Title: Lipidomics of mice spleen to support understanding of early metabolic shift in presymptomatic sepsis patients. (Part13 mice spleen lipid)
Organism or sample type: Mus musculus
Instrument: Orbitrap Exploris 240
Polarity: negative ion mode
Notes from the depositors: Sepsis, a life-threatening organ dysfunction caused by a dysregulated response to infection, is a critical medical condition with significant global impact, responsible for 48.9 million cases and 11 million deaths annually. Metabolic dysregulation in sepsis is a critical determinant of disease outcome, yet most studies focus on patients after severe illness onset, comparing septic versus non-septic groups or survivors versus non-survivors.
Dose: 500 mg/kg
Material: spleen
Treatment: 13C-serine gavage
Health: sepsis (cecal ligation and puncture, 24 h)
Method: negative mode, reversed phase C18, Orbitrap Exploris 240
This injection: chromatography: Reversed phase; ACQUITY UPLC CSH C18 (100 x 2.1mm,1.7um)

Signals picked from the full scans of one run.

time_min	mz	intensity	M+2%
5.31	839.505	4.3e5	-
5.31	901.038	3.6e5	62
5.31	828.154	2.3e5	-
5.32	833.035	8.0e5	-
5.32	745.550	8.0e5	-
5.32	928.015	3.2e5	-
5.32	799.140	3.2e5	-
5.32	905.977	2.6e5	-
5.32	939.045	1.8e5	-
5.33	930.014	3.6e5	-
5.33	201.071	3.5e5	-
5.33	903.117	3.2e5	-
5.33	904.115	3.0e5	-
5.33	434.872	2.1e5	-
5.33	901.475	2.0e5	-
5.34	808.036	1.7e5	-
5.36	729.178	4.6e5	49
5.36	828.479	1.7e5	-
5.37	810.035	2.1e5	-
5.39	898.560	1.5e6	17
5.39	949.160	2.1e5	78
5.40	863.159	2.4e5	50
5.40	872.052	2.2e5	-
5.40	924.057	2.1e5	87
5.41	1007.148	1.3e6	87
5.41	956.151	1.0e6	66
5.41	785.180	4.1e5	73
5.41	1438.303	2.9e5	-
5.41	297.047	2.9e5	-
5.41	877.148	2.7e5	30
5.41	952.140	2.6e5	-
5.41	882.080	2.2e5	-
5.41	939.160	2.2e5	81
5.41	827.226	1.8e5	52
5.42	803.105	1.4e6	69
5.42	814.040	1.3e6	53
5.42	812.042	1.0e6	-
5.42	929.132	9.2e5	99
5.42	842.127	6.5e5	49
5.42	1028.049	6.5e5	108
5.42	1440.301	5.0e5	58
5.42	741.213	2.8e5	-
5.42	874.051	2.5e5	-
5.42	845.076	2.4e5	-
5.42	846.156	2.4e5	76
5.42	1419.378	2.0e5	-
5.42	847.075	1.8e5	-
5.44	1020.018	4.5e5	70
5.44	1018.020	4.0e5	-
5.44	1038.079	2.2e5	95
5.44	857.182	1.9e5	-
5.45	820.070	2.9e5	-
5.46	850.110	1.8e5	-
5.47	884.052	2.8e5	-
5.47	851.111	1.8e5	-
5.47	849.112	1.7e5	-
5.49	848.545	2.9e5	-
5.50	885.053	2.4e5	-
5.51	818.068	1.8e5	-
5.52	847.549	2.0e5	-
5.53	789.144	9.5e5	56
5.53	832.513	7.3e5	25
5.53	925.505	3.5e5	26
5.53	895.084	3.0e5	-
5.53	987.475	1.9e5	-
5.54	798.529	5.8e5	15
5.54	833.035	4.3e5	-
5.54	901.038	3.4e5	61
5.54	802.121	2.8e5	-
5.54	203.074	1.8e5	-
5.54	748.513	1.8e5	-
5.56	815.139	4.9e5	54
5.56	928.015	4.1e5	87
5.56	834.036	3.9e5	-
5.56	876.038	3.6e5	-
5.56	891.008	2.8e5	91
5.56	797.533	2.6e5	-
5.56	902.113	2.5e5	91
5.56	671.099	2.3e5	61
5.56	744.173	2.0e5	-
5.56	653.087	1.7e5	-
5.57	835.033	4.0e5	41
5.57	831.112	3.5e5	-
5.57	938.043	2.5e5	66
5.57	896.083	2.2e5	-
5.57	866.007	2.1e5	-
5.61	207.837	3.2e5	-
5.62	205.840	3.5e5	-
5.65	1020.018	6.6e5	57
5.65	1018.020	4.5e5	-
5.67	255.822	2.1e5	-
5.67	985.050	1.9e5	38
5.68	1028.049	1.3e6	108
5.68	929.132	6.2e5	108
5.68	221.842	5.0e5	-
5.68	1055.130	2.1e5	72
5.68	229.920	1.7e5	-
5.69	1007.148	1.5e6	-
5.69	1038.078	9.1e5	64
5.69	956.153	8.7e5	84
5.69	219.845	6.8e5	-
5.69	849.111	3.6e5	62
5.69	884.054	2.7e5	-
5.69	882.057	2.0e5	-
5.69	755.133	1.8e5	-
5.70	951.521	3.8e5	20
5.70	1013.491	2.4e5	20
5.70	257.819	2.2e5	-
5.71	221.025	3.3e5	-
5.71	299.002	2.9e5	-
5.71	215.868	2.4e5	-
5.72	833.518	3.8e5	22
5.73	821.533	4.5e5	14
5.73	760.492	3.4e5	16
5.73	494.106	1.8e5	-
5.73	804.479	1.8e5	-
5.73	871.001	1.8e5	-
5.73	492.109	1.7e5	-
5.74	789.144	1.3e6	57
5.74	857.131	1.1e6	-
5.74	779.116	5.3e5	91
5.74	858.069	2.8e5	-
5.74	872.000	1.8e5	-
5.75	824.544	1.2e6	16
5.75	774.529	9.0e5	16
5.75	810.508	7.2e5	18
5.75	210.950	6.5e5	-
5.75	256.955	5.7e5	-
5.75	880.030	5.0e5	24
5.75	797.533	3.8e5	-
5.75	493.242	3.4e5	-
5.75	917.098	2.2e5	-
5.75	502.138	2.0e5	-
5.75	801.119	1.8e5	-
5.75	229.874	1.7e5	-
5.76	863.163	1.4e6	66
5.76	848.040	9.4e5	89
5.76	840.009	8.9e5	42
5.76	817.158	8.4e5	59
5.76	838.011	7.7e5	-
5.76	727.107	3.5e5	60
5.76	853.135	2.9e5	92
5.76	919.076	2.8e5	58
5.76	937.997	2.7e5	95
5.76	868.003	2.6e5	-
5.76	655.066	2.5e5	53
5.76	862.101	2.1e5	-
5.76	962.081	2.1e5	-
5.76	948.026	1.9e5	64
5.76	829.980	1.7e5	58
5.78	747.117	4.6e5	28
5.78	952.051	4.4e5	102
5.78	979.130	3.7e5	84
5.78	880.153	2.7e5	55
5.78	942.022	2.1e5	-
5.79	944.020	3.4e5	63
5.79	261.892	1.8e5	-
5.82	952.139	3.4e5	-
5.82	983.051	2.4e5	93
5.83	929.132	1.2e6	100
5.83	956.151	1.2e6	75
5.83	849.112	5.1e5	65
5.83	1055.130	2.2e5	-
5.83	965.157	1.9e5	75
5.84	1018.020	1.1e6	-
5.84	935.125	3.5e5	29
5.84	877.146	2.3e5	31
5.84	1066.027	1.8e5	84
5.85	1020.018	1.5e6	59
5.85	1038.078	1.1e6	77
5.85	733.550	6.1e5	13
5.87	770.013	4.3e5	61
5.87	741.154	2.7e5	-
5.88	778.044	1.5e6	97
5.88	788.073	1.1e6	74
5.88	768.016	3.5e5	-
5.88	798.102	2.5e5	51
5.88	900.575	2.4e5	-
5.91	859.534	7.9e5	18
5.92	808.513	1.1e6	-
5.93	939.161	7.4e5	72
5.93	893.086	2.4e5	-
5.94	758.497	8.5e5	-
5.94	909.549	3.5e5	19
5.95	910.090	1.9e5	37
5.96	894.084	3.0e5	51
5.96	816.141	3.0e5	-
5.96	903.116	2.6e5	-
5.97	888.061	1.5e6	53
5.97	1488.287	8.4e5	99
5.97	1487.287	5.3e5	-
5.97	831.113	5.1e5	92
5.97	905.112	3.9e5	47
5.97	891.010	3.8e5	100
5.97	928.015	3.3e5	88
5.97	672.100	2.9e5	25
5.97	873.564	2.5e5	-
5.97	903.980	2.2e5	-
5.97	916.011	2.1e5	63
5.97	901.037	2.0e5	55
